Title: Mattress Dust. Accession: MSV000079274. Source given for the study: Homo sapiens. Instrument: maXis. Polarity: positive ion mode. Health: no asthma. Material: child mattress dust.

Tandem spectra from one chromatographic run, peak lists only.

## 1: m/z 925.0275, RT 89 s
large:
922.010 923.014

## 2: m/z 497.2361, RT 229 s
large:
437.235 495.242
medium:
439.242 497.236
small:
438.246

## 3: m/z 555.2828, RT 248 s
large:
555.282
medium:
537.278 538.293

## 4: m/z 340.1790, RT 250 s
large:
340.180

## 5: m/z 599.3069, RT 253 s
large:
599.308
medium:
597.307
small:
401.138

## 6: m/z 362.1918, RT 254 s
large:
245.074 359.685 362.193
medium:
133.084 174.072

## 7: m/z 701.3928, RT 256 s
large:
701.393

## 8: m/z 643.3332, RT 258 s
large:
643.335
small:
626.323

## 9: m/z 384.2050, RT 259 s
large:
384.205
medium:
133.087 277.098 382.198

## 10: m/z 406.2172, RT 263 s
large:
406.217
medium:
144.077 174.069 403.713

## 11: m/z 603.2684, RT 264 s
large:
227.059 245.069 263.082 415.164
medium:
228.065 246.074 264.084 416.167 433.175
small:
418.157

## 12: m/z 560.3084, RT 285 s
large:
560.307

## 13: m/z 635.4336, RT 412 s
large:
635.431

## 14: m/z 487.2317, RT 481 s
large:
487.231
medium:
142.938 367.274 407.274 437.186
small:
239.149 408.279 419.181

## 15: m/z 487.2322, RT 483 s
large:
487.230
medium:
133.086 142.938 239.150 407.273 419.177 437.190
small:
365.142 367.277 383.156 407.332

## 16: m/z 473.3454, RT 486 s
large:
473.344
medium:
115.966 155.992
small:
113.963 117.960 153.021 181.054

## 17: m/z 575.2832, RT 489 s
large:
575.282
medium:
455.336 456.341 495.337

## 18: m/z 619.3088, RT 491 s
large:
619.308
medium:
499.360
small:
500.369

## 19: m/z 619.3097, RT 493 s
large:
619.309
medium:
499.363
small:
500.373 539.349 617.368

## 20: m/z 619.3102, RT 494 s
large:
619.310
medium:
499.362
small:
239.090 265.099 500.359 539.346 617.362

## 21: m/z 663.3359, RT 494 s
large:
663.336
medium:
543.391
small:
544.389 561.393 563.400 661.070

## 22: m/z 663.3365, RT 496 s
large:
663.337
small:
543.388 544.393 562.403 563.411

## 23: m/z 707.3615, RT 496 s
large:
707.360
medium:
587.410
small:
588.402 605.429 607.427 608.433

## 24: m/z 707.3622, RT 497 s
large:
707.361
small:
587.410 605.419 606.434 607.428

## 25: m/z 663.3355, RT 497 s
large:
663.336
medium:
543.388
small:
561.396

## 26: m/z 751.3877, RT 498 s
large:
751.388
small:
631.433 649.445 650.450 651.463

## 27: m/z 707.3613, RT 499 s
large:
707.361
medium:
607.428

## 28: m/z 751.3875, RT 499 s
large:
751.385
small:
649.444

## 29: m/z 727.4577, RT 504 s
large:
727.458
small:
649.452

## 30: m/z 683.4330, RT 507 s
large:
683.434

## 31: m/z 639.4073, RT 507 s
large:
639.407
small:
553.299

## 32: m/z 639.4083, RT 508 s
large:
639.408
small:
553.294

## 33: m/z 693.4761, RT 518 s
large:
693.474
small:
693.929

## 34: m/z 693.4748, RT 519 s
large:
693.474

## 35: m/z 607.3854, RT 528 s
large:
605.420 607.383
medium:
166.087 177.112 333.188 604.881

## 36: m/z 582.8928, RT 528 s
large:
133.085 144.076 166.092 177.111 289.162 333.189 377.217

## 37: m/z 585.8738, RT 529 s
large:
585.873
medium:
133.090 144.073 177.113 421.245

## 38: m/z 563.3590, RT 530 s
large:
563.359
medium:
177.114 333.189 561.397
small:
133.086 144.076 166.089 188.106 289.162 371.246 377.214 419.233

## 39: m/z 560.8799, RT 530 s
large:
133.086 144.074 166.089 177.112 178.112 188.103 289.160 333.188 377.216 419.220 457.311
medium:
334.186

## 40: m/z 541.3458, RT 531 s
large:
541.346
medium:
133.086 166.090 177.111 340.321 377.216 538.836
small:
144.076 289.165 333.189 419.229 507.277 538.337

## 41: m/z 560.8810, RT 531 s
large:
133.085 144.078 166.092 175.094 177.113 188.100 221.139 333.191 377.214
medium:
421.239

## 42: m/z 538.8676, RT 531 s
large:
124.079 133.087 144.077 175.095 177.111 188.104 199.099 221.137 333.190 340.321 375.197 377.213 421.234 464.252

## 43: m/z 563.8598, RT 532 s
large:
563.858
medium:
427.208 561.386

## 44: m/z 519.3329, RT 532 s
large:
519.332
medium:
133.085 177.112 289.160 377.212 516.822 517.370
small:
117.092 188.100 221.140 333.190 359.211 375.203 399.270

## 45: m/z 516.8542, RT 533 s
large:
133.085 177.111 333.188 377.217
medium:
144.075 166.088 188.101 221.136 289.163 378.217 421.242 481.270

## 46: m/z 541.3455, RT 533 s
large:
541.345
medium:
133.087 144.075 177.114 283.261 333.187
small:
166.089 188.103 289.158 340.321 377.209

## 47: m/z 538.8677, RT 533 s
large:
133.083 144.076 166.089 177.111 283.257 289.160 333.189 340.322 377.214

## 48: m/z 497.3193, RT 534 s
large:
497.319
medium:
144.075
small:
133.086 177.110 221.140 289.163 333.188 334.195 375.200 377.216 391.200 429.285 494.810 495.308

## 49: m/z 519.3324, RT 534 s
large:
519.332
medium:
144.077 162.991 177.111 333.190 359.209 517.373
small:
133.086 166.092 180.999 221.137 289.160 375.202 377.214

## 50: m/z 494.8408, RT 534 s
large:
102.063 133.086 144.075 155.096 166.089 177.109 289.160 333.189 377.214 419.231 427.212
medium:
331.176 479.249 481.272

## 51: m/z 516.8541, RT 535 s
large:
133.087 144.077 177.111 188.105 282.275 289.160 311.294 375.214 377.214 430.389

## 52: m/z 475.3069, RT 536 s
large:
475.307
medium:
177.111 333.189 473.349
small:
133.086 166.091 289.164 334.188 357.206 413.293 419.222 437.236 472.302 472.803

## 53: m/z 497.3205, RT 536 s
large:
497.320
medium:
133.086 144.076 177.113 289.160 333.192
small:
166.089 233.071 427.212 495.323

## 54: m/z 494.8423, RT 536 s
large:
124.083 133.085 144.078 177.111 221.141 265.171 377.215 427.211 481.252

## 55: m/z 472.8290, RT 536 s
large:
133.087 144.077 155.099 166.088 177.112 178.115 221.142 289.162 333.189 377.211 413.294 419.226 437.237
medium:
188.101

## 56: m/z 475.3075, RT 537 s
large:
475.307
medium:
133.087 144.077 177.113 289.162 375.219 472.804 473.348
small:
166.091 333.189

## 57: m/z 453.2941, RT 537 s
large:
453.293
medium:
133.085 144.075 166.090 333.189 450.284
small:
289.160 375.194 450.786

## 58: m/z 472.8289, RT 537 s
large:
133.085 144.077 166.091 177.114 221.135 289.160 331.173 333.190 377.213

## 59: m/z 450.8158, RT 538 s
large:
133.086 144.075 177.112 251.083 289.163 333.187 334.192 375.198 377.212 428.258 437.242

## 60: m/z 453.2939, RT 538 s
large:
453.292
medium:
133.083 177.112 289.154 333.190 377.220
small:
437.230 450.786 451.291
